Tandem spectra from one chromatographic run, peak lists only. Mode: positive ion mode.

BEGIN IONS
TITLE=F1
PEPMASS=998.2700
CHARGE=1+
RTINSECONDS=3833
223.063 6
237.078 100
238.078 20
239.075 19
311.095 6
END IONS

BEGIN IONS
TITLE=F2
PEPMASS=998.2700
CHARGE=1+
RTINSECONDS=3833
237.071 100
238.029 24
239.079 22
281.088 5
311.199 13
312.129 5
355.174 9
356.125 5
371.186 9
372.162 6
385.100 6
429.150 9
431.192 6
459.165 5
503.235 5
505.176 5
683.058 5
835.863 7
END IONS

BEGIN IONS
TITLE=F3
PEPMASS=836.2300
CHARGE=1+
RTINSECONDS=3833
146.981 14
149.044 10
184.072 7
207.997 5
221.083 7
223.080 6
239.094 4
283.048 5
299.060 8
301.058 8
355.068 10
356.069 9
357.066 18
358.066 6
652.597 100
653.601 38
776.588 30
777.593 14
END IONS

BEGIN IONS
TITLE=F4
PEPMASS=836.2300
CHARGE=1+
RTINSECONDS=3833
355.033 8
356.059 8
357.039 16
358.034 8
359.070 5
651.574 15
652.673 5
776.617 100
777.633 52
END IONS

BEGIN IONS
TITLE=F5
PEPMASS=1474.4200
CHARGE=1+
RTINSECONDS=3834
599.659 36
600.650 5
601.717 30
603.097 5
627.686 6
849.500 5
855.641 6
873.574 100
874.544 31
875.648 80
876.784 6
899.720 5
1455.921 5
END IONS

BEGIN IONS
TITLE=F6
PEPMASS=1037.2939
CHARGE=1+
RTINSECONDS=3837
384.253 15
415.179 13
453.448 12
647.610 11
809.696 15
834.696 16
835.765 12
836.791 18
877.308 18
919.310 16
948.204 15
950.707 13
980.206 16
989.707 12
994.015 19
1020.168 100
1021.067 95
1028.970 14
END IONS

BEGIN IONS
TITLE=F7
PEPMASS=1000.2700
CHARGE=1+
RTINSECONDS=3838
130.002 5
198.953 5
213.910 5
237.078 100
238.079 40
239.074 38
256.026 5
426.194 5
437.211 4
546.074 5
576.734 5
774.979 5
777.463 5
851.560 6
871.620 5
911.324 4
END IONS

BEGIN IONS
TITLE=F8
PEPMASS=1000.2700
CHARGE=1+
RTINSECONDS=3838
237.051 100
238.032 28
239.021 42
240.118 12
283.140 7
311.155 16
312.158 9
357.173 19
373.146 8
430.178 9
431.130 12
432.116 9
611.260 12
838.128 15
838.842 20
939.955 13
982.110 13
983.081 8
END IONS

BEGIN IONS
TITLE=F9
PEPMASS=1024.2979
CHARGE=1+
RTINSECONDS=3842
677.450 12
741.495 12
777.636 9
813.495 9
835.747 42
836.667 19
837.759 10
841.277 12
936.373 13
937.271 12
951.030 9
963.835 23
964.669 16
966.183 10
988.745 13
993.878 9
1005.909 100
1006.891 66
END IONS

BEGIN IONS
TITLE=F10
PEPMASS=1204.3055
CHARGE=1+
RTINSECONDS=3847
281.080 61
297.204 37
325.943 45
341.164 58
355.139 98
370.995 100
372.083 51
429.122 66
445.314 40
503.253 45
622.288 36
949.873 41
1017.954 48
1059.735 62
1089.567 39
1145.202 75
1146.035 49
1187.329 69
END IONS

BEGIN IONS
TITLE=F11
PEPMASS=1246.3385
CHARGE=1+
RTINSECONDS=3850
418.120 40
814.808 44
823.774 41
893.970 52
938.876 88
949.954 45
996.013 38
1033.530 38
1082.982 39
1091.158 46
1124.962 61
1137.970 40
1184.103 100
1187.966 55
1201.984 48
1204.764 52
1212.472 39
1229.201 68
END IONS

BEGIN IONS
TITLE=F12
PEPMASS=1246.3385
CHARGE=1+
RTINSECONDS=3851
369.232 51
781.863 49
815.625 49
836.910 78
897.773 42
909.823 42
916.862 38
982.040 40
1045.976 38
1074.305 69
1078.085 36
1084.210 40
1185.733 33
1210.104 47
1214.335 38
1218.048 43
1228.170 94
1230.057 100
END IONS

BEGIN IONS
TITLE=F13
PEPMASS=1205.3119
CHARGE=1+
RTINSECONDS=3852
341.142 46
343.101 47
371.340 47
429.202 35
446.518 33
447.177 60
475.389 30
691.797 34
759.252 35
866.142 58
869.616 47
947.883 30
1080.137 35
1106.880 52
1129.722 30
1161.268 55
1189.303 100
1190.013 30
END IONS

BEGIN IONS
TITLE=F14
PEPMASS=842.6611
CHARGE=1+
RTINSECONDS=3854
183.979 100
655.649 5
656.628 6
657.643 39
757.612 13
782.710 5
783.700 6
784.651 5
823.873 5
824.793 11
END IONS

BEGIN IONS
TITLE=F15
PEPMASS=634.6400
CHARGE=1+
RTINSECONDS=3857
252.268 13
253.271 13
264.268 84
265.271 100
266.274 29
268.299 12
282.278 19
283.282 23
284.285 6
616.632 4
END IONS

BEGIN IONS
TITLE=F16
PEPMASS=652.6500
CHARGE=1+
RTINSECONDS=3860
589.502 5
607.568 4
634.643 100
635.457 9
652.657 73
END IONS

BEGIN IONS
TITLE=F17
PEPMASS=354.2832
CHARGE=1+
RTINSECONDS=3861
103.048 100
175.087 72
336.368 8
337.210 33
END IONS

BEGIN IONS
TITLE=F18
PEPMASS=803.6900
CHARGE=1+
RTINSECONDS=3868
184.027 100
185.042 16
186.031 5
662.699 11
759.596 5
760.594 6
784.793 9
785.781 20
END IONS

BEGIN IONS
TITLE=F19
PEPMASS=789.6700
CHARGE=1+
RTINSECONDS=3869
183.999 100
184.995 11
604.609 16
771.699 14
END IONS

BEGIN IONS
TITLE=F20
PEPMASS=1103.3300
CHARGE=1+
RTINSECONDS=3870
163.060 6
223.062 7
237.078 100
238.078 37
239.075 23
END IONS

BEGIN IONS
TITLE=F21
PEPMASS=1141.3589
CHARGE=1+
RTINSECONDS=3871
647.534 45
757.450 49
802.661 45
813.522 54
822.859 58
835.645 41
857.604 54
858.582 52
951.114 44
954.148 41
972.626 44
996.113 56
1018.060 51
1022.183 53
1024.998 36
1082.851 41
1112.982 54
1123.849 100
END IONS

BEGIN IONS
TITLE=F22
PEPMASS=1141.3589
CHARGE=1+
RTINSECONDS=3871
504.482 28
514.917 32
560.842 40
769.955 30
841.664 27
853.933 34
921.858 40
968.110 28
1021.992 27
1044.045 27
1067.052 29
1081.228 57
1082.030 56
1082.986 68
1096.955 26
1112.073 31
1123.538 100
1124.219 42
END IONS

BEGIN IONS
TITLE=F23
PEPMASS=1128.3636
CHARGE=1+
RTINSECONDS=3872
811.681 5
830.186 5
1025.723 5
1051.116 8
1052.274 100
1066.248 7
1069.126 10
1069.858 8
1071.080 7
1083.737 9
1084.724 9
1098.313 6
1110.904 16
1112.048 14
END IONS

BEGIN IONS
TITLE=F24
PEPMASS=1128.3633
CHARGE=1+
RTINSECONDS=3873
281.017 4
341.087 6
621.991 7
739.832 9
783.681 5
816.771 5
829.288 7
835.653 8
839.894 5
853.927 6
1013.044 4
1021.861 4
1051.377 100
1053.814 8
1067.867 8
1083.637 5
1110.025 20
1111.041 7
END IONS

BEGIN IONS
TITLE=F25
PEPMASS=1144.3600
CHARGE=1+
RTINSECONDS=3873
341.081 35
355.144 100
371.049 46
429.020 84
445.171 27
519.171 44
725.718 24
835.930 31
868.039 34
913.997 27
960.021 41
986.785 33
1066.679 33
1067.603 39
1084.802 52
1095.519 38
1126.212 37
1126.916 24
END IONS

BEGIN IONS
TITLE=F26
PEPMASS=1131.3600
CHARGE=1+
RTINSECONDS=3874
296.884 10
409.350 11
415.489 7
631.594 7
742.727 7
749.685 14
995.673 9
1053.209 19
1054.465 100
1068.501 8
1071.255 17
1076.984 8
1083.981 11
1084.953 10
1088.623 8
1095.130 7
1113.206 9
1114.376 22
END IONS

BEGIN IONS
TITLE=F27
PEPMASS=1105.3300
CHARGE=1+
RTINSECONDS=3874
163.060 5
223.063 7
237.078 100
238.078 49
239.075 48
240.076 13
311.096 5
END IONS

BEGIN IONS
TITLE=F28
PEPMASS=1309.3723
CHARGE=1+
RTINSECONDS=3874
282.320 11
283.078 16
341.085 9
430.477 12
503.254 5
504.283 17
579.035 7
675.760 4
849.766 9
1027.607 11
1110.034 8
1122.219 7
1261.180 100
1275.493 26
1292.239 15
1292.979 26
END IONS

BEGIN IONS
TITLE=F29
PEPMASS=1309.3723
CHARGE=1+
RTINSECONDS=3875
282.116 6
341.005 8
342.180 7
355.091 11
429.207 21
503.671 14
578.133 7
675.664 9
940.598 9
941.908 8
978.004 7
1025.633 8
1027.823 9
1250.298 6
1258.655 28
1260.250 100
1264.336 8
1274.719 13
END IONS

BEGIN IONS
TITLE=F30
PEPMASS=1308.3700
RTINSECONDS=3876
281.144 10
325.049 9
355.052 18
429.130 21
503.203 14
618.770 13
885.524 9
1001.711 12
1051.400 12
1172.634 13
1248.985 11
1258.853 23
1259.511 100
1266.015 11
1271.394 9
1273.494 26
1290.252 21
1291.237 21
END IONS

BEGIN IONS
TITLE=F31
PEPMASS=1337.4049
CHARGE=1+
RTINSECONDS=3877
281.149 52
295.096 22
341.016 41
355.170 100
356.076 57
429.137 100
430.286 46
431.106 44
503.179 74
504.311 35
505.150 40
1097.815 18
1259.929 19
1260.771 45
1261.393 19
1274.617 26
1275.415 39
1320.460 28
END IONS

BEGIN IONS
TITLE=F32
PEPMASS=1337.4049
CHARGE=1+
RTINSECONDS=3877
318.350 16
325.094 25
341.126 27
342.065 17
355.148 100
356.135 45
415.219 24
429.132 83
430.155 48
503.358 37
504.233 24
936.239 14
1138.273 12
1243.325 13
1260.409 68
1274.339 36
1300.761 23
1319.379 14
END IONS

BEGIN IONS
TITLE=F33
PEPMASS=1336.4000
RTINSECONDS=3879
281.048 25
324.923 20
326.989 8
341.010 18
355.157 100
355.812 10
369.072 8
371.108 21
429.200 89
445.089 23
503.256 39
577.262 12
1174.236 11
1219.307 7
1259.314 40
1272.398 9
1273.493 28
1318.952 15
END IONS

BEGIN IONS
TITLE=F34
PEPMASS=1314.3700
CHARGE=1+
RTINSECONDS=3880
116.022 23
260.802 20
301.324 25
345.351 24
357.808 20
394.135 22
423.254 28
455.191 27
487.313 25
539.090 22
691.931 23
710.759 25
888.827 26
1020.859 26
1219.650 29
1297.479 100
END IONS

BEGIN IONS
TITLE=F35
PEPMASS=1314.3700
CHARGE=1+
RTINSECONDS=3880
953.346 25
1229.917 31
1264.073 33
1265.277 100
1279.384 95
END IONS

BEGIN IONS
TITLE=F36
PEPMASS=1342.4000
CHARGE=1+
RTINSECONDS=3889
281.159 53
342.947 52
355.087 66
357.054 99
429.171 97
432.138 47
506.167 42
758.241 100
894.338 51
982.798 42
1028.123 67
1127.052 45
1185.072 45
1226.220 59
1265.287 62
1279.331 64
1282.396 63
1307.279 62
END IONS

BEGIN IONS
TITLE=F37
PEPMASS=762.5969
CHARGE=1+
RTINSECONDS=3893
184.026 100
577.583 12
621.666 5
663.497 22
END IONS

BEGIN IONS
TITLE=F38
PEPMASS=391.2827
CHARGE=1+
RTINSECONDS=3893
71.103 12
113.084 35
148.987 100
166.991 23
261.148 22
279.119 95
373.320 10
END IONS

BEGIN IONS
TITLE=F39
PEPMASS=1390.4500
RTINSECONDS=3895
374.130 40
430.374 23
505.314 26
692.225 22
706.495 26
782.031 19
911.257 36
993.943 24
1070.113 24
1099.630 43
1159.363 44
1303.538 16
1330.464 34
1331.841 50
1347.047 35
1358.393 27
1372.381 100
1373.639 34
END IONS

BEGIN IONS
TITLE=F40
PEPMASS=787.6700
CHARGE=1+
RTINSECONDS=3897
184.002 100
392.264 12
393.275 8
769.708 26
END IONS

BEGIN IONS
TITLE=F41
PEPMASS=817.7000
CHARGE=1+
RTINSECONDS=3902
183.972 100
184.981 17
185.951 4
798.766 13
799.729 15
END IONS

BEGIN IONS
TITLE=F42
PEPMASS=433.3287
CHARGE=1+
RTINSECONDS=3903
85.113 26
99.048 15
127.034 53
141.016 57
148.901 22
208.905 5
274.127 6
275.101 100
289.068 87
293.108 27
307.108 28
318.957 6
320.858 40
322.849 27
345.003 4
415.342 19
416.191 5
END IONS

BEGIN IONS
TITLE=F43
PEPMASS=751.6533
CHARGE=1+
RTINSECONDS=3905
184.148 9
364.275 11
365.283 11
390.364 14
391.425 15
593.598 6
608.653 20
610.650 8
611.621 14
627.664 100
628.705 7
649.630 52
667.737 12
677.700 9
695.714 9
706.588 50
708.681 9
733.793 40
END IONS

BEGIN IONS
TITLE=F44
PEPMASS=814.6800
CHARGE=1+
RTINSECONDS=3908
184.011 100
185.025 11
629.649 5
754.673 8
795.730 10
796.782 20
END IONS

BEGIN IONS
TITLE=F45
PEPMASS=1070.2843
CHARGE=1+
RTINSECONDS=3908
237.001 100
237.949 36
266.895 7
311.068 16
312.130 7
355.037 20
356.003 13
371.134 12
372.134 6
385.153 8
429.097 8
430.049 8
459.135 7
460.150 6
533.142 6
607.197 7
608.293 8
682.249 7
END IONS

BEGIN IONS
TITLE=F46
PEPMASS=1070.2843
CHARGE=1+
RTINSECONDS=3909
237.003 100
266.899 4
280.995 7
311.051 17
340.979 7
355.034 18
371.039 11
385.065 9
429.028 13
445.159 7
459.115 9
503.109 4
533.102 6
607.188 9
681.200 4
755.177 5
END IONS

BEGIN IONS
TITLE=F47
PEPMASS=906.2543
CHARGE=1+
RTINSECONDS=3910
149.044 48
167.055 11
221.083 60
225.042 40
239.094 30
266.998 5
281.050 35
285.009 32
295.102 5
299.061 49
341.017 55
344.975 8
355.069 100
359.027 85
400.983 13
415.035 18
418.994 9
429.087 30
END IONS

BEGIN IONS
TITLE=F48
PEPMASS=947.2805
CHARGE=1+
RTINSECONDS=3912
573.582 33
599.678 33
611.536 31
619.772 26
664.721 42
667.289 40
708.717 31
769.626 24
819.764 33
835.892 30
837.809 31
883.954 93
884.958 37
887.706 100
889.756 38
901.883 32
929.015 75
929.903 74
END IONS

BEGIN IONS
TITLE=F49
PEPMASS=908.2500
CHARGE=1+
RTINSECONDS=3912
149.044 90
221.083 90
225.042 65
239.094 46
281.050 47
285.008 45
299.060 63
341.016 63
342.016 25
343.015 27
355.069 100
356.069 51
357.066 57
359.027 95
360.027 46
361.024 52
429.087 25
431.085 25
END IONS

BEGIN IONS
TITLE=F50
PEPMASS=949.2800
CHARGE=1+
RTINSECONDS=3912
201.138 17
429.456 17
436.513 16
569.475 17
581.714 25
605.501 16
615.516 31
666.110 18
692.851 25
805.940 17
837.741 63
838.814 77
848.619 18
864.669 76
891.163 31
918.455 17
931.573 100
932.182 30
END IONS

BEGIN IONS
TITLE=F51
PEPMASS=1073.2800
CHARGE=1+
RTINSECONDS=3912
223.062 13
224.064 5
237.078 100
238.079 38
239.075 26
240.076 4
END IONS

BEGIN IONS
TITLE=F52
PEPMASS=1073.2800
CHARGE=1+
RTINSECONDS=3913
237.052 100
238.064 42
239.026 28
282.121 7
311.065 11
312.172 9
313.183 6
341.217 6
343.101 10
355.124 13
356.114 14
371.269 8
373.168 7
429.172 11
430.158 7
447.299 6
534.892 9
756.280 6
END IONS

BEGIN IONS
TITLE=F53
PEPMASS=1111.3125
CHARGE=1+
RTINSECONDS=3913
310.071 10
810.873 15
837.802 23
838.779 18
850.016 15
1003.906 12
1008.472 11
1023.212 13
1037.584 12
1048.796 11
1050.740 42
1052.070 39
1075.254 13
1075.984 15
1076.827 10
1081.190 11
1093.200 100
1094.147 44
END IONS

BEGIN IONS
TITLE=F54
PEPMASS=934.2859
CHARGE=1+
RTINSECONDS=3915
429.124 32
578.586 65
605.603 28
606.583 40
631.763 33
632.997 67
634.777 36
823.840 40
833.981 28
847.525 51
869.661 31
870.791 59
871.741 59
888.962 65
897.788 50
916.011 70
916.827 100
925.220 29
END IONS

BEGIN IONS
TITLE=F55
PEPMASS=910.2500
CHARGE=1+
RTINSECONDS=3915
149.044 93
221.083 83
223.080 37
225.042 57
239.094 35
285.008 36
299.060 42
301.058 44
341.016 35
343.014 53
355.068 70
356.069 60
357.066 100
358.066 38
359.028 71
360.027 53
361.024 90
431.085 35
END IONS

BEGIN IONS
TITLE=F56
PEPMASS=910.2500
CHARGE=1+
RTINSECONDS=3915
266.937 8
281.030 9
283.085 11
341.015 18
341.989 15
342.990 23
343.991 11
355.057 27
356.065 26
357.045 43
358.045 17
359.030 12
429.094 38
430.111 41
431.129 100
432.111 39
433.104 34
893.111 11
END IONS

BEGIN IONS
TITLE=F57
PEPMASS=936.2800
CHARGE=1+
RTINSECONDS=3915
306.037 50
355.021 21
580.599 46
605.622 20
606.577 35
655.604 30
683.445 27
774.560 25
790.425 20
818.773 19
833.777 37
852.048 23
873.797 38
875.902 27
876.771 20
900.564 20
917.864 63
918.896 100
END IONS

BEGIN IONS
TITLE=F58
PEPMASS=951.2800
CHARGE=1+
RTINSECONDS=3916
446.271 19
555.688 19
616.531 20
671.840 16
687.941 16
768.936 21
791.608 23
793.776 22
839.788 20
840.857 23
864.028 19
866.508 16
882.840 15
891.082 41
901.775 16
906.069 21
932.938 71
933.785 100
END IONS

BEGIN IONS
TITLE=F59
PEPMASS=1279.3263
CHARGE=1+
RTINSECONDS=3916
324.934 49
340.932 82
371.024 59
372.156 52
429.105 91
430.108 36
445.092 100
446.096 41
774.678 36
801.807 34
973.807 39
1025.005 55
1153.310 42
1220.086 37
1221.069 40
1236.019 43
1245.494 37
1262.374 100
END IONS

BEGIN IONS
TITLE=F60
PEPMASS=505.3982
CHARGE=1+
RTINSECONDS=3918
137.174 10
221.242 14
281.085 41
282.107 25
283.071 53
379.464 15
393.397 10
403.470 10
417.286 48
431.439 14
442.536 17
445.370 44
446.534 14
447.321 42
460.305 100
470.340 15
486.693 30
488.722 40
END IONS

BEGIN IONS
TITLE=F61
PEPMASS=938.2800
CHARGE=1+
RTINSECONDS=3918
104.106 15
151.006 7
207.869 7
215.984 6
270.785 5
305.979 100
306.980 27
314.047 6
402.444 8
470.286 5
471.427 6
554.980 7
768.173 6
END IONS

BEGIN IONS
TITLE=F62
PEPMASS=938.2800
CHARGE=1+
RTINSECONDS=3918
305.989 92
307.057 20
639.515 25
640.477 18
654.586 13
655.607 11
819.659 14
820.897 18
835.789 19
836.815 16
877.601 29
878.653 61
879.644 21
901.865 23
902.654 13
919.844 100
920.782 84
921.921 15
END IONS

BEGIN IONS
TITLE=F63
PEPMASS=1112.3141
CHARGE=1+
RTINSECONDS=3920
749.842 10
785.747 10
837.857 26
839.844 12
923.693 10
955.086 11
960.786 13
1023.034 10
1025.096 14
1052.991 10
1053.980 50
1055.960 18
1065.249 9
1077.959 13
1078.885 15
1084.222 9
1095.159 100
1096.031 62
END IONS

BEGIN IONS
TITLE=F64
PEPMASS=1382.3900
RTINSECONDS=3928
725.339 86
831.433 34
832.602 100
996.949 88
1039.957 30
1128.452 74
1158.372 56
1180.540 45
1339.238 25
1350.375 100
END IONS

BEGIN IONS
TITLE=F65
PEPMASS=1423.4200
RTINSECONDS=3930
512.986 7
548.683 33
578.645 43
597.738 25
821.796 100
848.654 37
1406.054 32
END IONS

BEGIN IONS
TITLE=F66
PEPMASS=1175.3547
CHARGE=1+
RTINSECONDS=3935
163.060 6
223.062 7
237.078 100
238.079 20
239.075 12
311.098 5
END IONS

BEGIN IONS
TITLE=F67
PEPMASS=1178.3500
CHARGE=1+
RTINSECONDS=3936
163.060 6
223.063 8
237.078 100
238.079 34
239.075 34
311.096 4
END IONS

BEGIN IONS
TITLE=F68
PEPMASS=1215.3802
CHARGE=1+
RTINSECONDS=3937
281.165 63
325.920 37
340.385 44
358.043 41
664.599 35
667.049 65
835.605 74
869.313 37
956.920 37
984.217 100
1033.021 40
1155.922 49
1159.145 66
1172.359 80
1187.301 44
1198.124 48
1200.615 96
1207.392 53
END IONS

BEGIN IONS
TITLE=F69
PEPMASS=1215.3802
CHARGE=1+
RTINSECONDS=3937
580.521 17
613.344 19
705.534 18
771.887 21
835.863 14
840.004 15
880.870 16
893.843 29
957.885 21
1009.181 18
1041.144 23
1114.152 15
1134.159 18
1155.290 31
1158.019 27
1160.497 15
1168.849 32
1197.363 100
END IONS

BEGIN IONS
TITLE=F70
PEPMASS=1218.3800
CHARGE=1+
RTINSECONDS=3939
548.662 61
611.381 43
670.678 26
732.761 43
757.877 32
839.948 32
869.729 20
896.107 17
911.213 63
920.785 35
927.827 26
987.794 32
1038.617 25
1200.760 100
END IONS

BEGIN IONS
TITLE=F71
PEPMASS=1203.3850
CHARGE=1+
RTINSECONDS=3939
431.485 9
445.332 24
578.500 11
607.403 8
822.830 22
835.987 12
903.752 15
952.567 11
984.725 9
1018.993 18
1094.282 6
1127.318 100
1144.615 10
1160.102 19
1160.877 15
1186.126 24
END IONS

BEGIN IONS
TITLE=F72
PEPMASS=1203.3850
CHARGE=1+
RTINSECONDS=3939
387.279 6
525.284 6
568.779 6
811.815 6
837.913 6
838.699 6
897.171 7
904.453 5
1067.769 9
1087.576 6
1125.301 17
1126.396 100
1140.108 8
1143.984 8
1151.994 6
1173.059 12
1184.934 17
1186.226 8
END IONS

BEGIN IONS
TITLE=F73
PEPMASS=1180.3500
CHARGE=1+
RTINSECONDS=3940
149.045 5
163.059 6
165.058 4
223.062 10
225.059 9
237.078 100
238.078 56
239.074 59
240.076 13
241.071 4
1157.485 5
END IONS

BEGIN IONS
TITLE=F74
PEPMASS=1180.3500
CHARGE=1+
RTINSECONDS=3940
1130.514 14
1131.426 100
END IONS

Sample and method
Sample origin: Mus musculus
Instrument: LTQ Orbitrap Velos
Material: lung
Method: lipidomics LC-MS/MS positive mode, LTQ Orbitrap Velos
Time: 4 days
Project: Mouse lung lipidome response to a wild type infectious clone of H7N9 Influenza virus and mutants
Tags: omics, lipidomics, H7N9
